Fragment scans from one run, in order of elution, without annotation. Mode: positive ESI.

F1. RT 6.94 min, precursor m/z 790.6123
>60% at m/z 627.5328.
25-60% at m/z 649.5139 341.3048.
5-25% at m/z 184.0724 747.4902 185.0759 186.0769.
<5% at m/z 395.3155 330.2784.

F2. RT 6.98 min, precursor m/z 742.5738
>60% at m/z 603.5305 742.5675 714.5398.
25-60% at m/z 337.2738.
5-25% at m/z 184.0717 378.2756 573.5241 325.2714.
<5% at m/z 601.5155 339.2880 683.4959.

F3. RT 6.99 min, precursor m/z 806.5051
>60% at m/z 774.5989 184.0729.
25-60% at m/z 665.5488.
5-25% at m/z 651.5323 763.4573 748.5855.

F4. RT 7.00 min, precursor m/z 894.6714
>60% at m/z 848.6125 836.6148.
5-25% at m/z 184.0721 806.5759 894.6650.
<5% at m/z 665.5444.

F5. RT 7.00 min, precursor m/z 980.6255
>60% at m/z 786.5986.
25-60% at m/z 836.6116 980.6266.
5-25% at m/z 848.6149 184.0724 894.6671.
<5% at m/z 806.5698.

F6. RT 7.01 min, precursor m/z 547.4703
>60% at m/z 262.2530 547.4703.
5-25% at m/z 264.2712 280.2625 263.2551 528.5129 250.2528 305.1439.
<5% at m/z 516.5190 252.2696 282.2766 149.1321.

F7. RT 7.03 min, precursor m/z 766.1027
>60% at m/z 734.5667.
25-60% at m/z 720.5826.
5-25% at m/z 184.0726 388.2902 387.2883.
<5% at m/z 378.2761.

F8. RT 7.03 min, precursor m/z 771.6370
>60% at m/z 630.5492.
5-25% at m/z 734.5689 629.5450 765.5567 184.0731 628.5376 720.5901.
<5% at m/z 388.2950.

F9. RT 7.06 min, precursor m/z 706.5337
>60% at m/z 653.5471.
25-60% at m/z 534.5227 264.2690.
5-25% at m/z 706.5397.
<5% at m/z 282.2813 385.2694.

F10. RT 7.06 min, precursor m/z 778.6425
>60% at m/z 759.6328.
25-60% at m/z 386.2766 184.0735 387.2797 637.5477.
5-25% at m/z 385.2735 720.5875 393.2954 392.2925 394.2996 759.5671.
<5% at m/z 732.5529 591.5320.

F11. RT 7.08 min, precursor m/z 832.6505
>60% at m/z 824.6140.
25-60% at m/z 774.5988.
5-25% at m/z 184.0731 773.5087 649.5170.
<5% at m/z 818.6034.

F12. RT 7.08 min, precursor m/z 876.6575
>60% at m/z 818.6033 832.5809.
25-60% at m/z 774.5972.
5-25% at m/z 824.6169 876.6544 184.0730 649.5092 773.5054.

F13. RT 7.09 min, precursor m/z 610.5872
>60% at m/z 610.5855 264.2695.
25-60% at m/z 534.5234 59.0639.
5-25% at m/z 282.2803 252.2693.
<5% at m/z 516.5123 575.4907.

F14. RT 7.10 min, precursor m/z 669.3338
>60% at m/z 610.5830.
5-25% at m/z 665.5130 534.5222 669.3321 264.2686.
<5% at m/z 593.5193 575.4893 337.2732.

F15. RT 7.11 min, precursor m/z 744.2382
>60% at m/z 603.5332 184.0733.
25-60% at m/z 313.2743 702.5424 339.2897.
5-25% at m/z 390.2764 561.5220 364.2617.
<5% at m/z 292.3000 266.2859 742.2309 684.5327.

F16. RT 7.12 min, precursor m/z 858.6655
>60% at m/z 800.6119.
25-60% at m/z 755.5657 746.6060.
5-25% at m/z 184.0724 858.6639 614.5568.
<5% at m/z 798.5249 799.5232 675.5297 391.3143 390.3088.

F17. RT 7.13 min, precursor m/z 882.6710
>60% at m/z 824.6147 800.6126.
25-60% at m/z 858.5950.
5-25% at m/z 184.0729 882.6667 858.6580 746.6065 755.5663 675.5283.
<5% at m/z 798.5261 799.5135.

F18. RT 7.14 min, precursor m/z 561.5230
>60% at m/z 561.5215 264.2693.
25-60% at m/z 516.5136.
5-25% at m/z 279.2678 135.1164.
<5% at m/z 516.4827 81.0703 95.0875 69.0707 149.1338 287.2654 121.1044.

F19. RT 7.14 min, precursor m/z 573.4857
>60% at m/z 561.5211 573.4835.
25-60% at m/z 264.2688.
5-25% at m/z 516.5081 279.2668 305.2831.
<5% at m/z 307.2967.

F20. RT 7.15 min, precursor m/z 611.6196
>60% at m/z 573.4844.
25-60% at m/z 608.5219 311.2572 337.2745.
5-25% at m/z 591.4992 59.0640 339.2914 561.5308 309.2425.
<5% at m/z 535.5217 263.2365.

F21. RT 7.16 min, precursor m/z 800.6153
>60% at m/z 800.6112.
5-25% at m/z 184.0738 385.2740 392.2924.
<5% at m/z 294.3169 635.5359 307.3004 757.5015 798.0833 776.5663.

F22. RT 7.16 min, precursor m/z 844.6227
>60% at m/z 800.6143.
25-60% at m/z 786.5972 184.0735.
5-25% at m/z 844.6279.
<5% at m/z 800.5358.

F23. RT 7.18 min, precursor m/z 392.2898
>60% at m/z 392.2896 294.3137.
5-25% at m/z 149.0265.
<5% at m/z 294.2871.

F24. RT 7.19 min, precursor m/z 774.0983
>60% at m/z 760.6092.
25-60% at m/z 184.0729.
5-25% at m/z 185.0761.

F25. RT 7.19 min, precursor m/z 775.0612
>60% at m/z 760.5988.
25-60% at m/z 184.0724.
5-25% at m/z 185.0759.

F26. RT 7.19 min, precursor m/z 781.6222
>60% at m/z 774.6020.
25-60% at m/z 773.6190 760.5825.
5-25% at m/z 184.0728 760.6313 640.5673.
<5% at m/z 612.5368 598.5491.

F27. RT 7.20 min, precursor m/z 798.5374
>60% at m/z 798.5379.
25-60% at m/z 785.6476.
5-25% at m/z 184.0728 755.4963 657.5164.
<5% at m/z 726.5118 602.5159.

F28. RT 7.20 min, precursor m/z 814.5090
>60% at m/z 798.5392.
25-60% at m/z 755.4937.
5-25% at m/z 798.6245 785.6495 184.0729 814.5011 785.5867 657.5205.
<5% at m/z 185.0750.

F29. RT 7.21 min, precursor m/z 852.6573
>60% at m/z 794.6023 838.6292.
5-25% at m/z 184.0728 814.6161 653.5469.
<5% at m/z 798.5387.

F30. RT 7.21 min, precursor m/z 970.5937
>60% at m/z 794.6005.
25-60% at m/z 852.6446.
5-25% at m/z 838.6334 776.5579 970.5889 184.0727.
<5% at m/z 653.5491 385.2714 628.6002.

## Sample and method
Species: Rattus norvegicus
Preparation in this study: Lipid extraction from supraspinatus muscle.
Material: supraspinatus muscle
Setting: left shoulder
Time: 10 days after surgery
Health: rotator cuff tear
Study: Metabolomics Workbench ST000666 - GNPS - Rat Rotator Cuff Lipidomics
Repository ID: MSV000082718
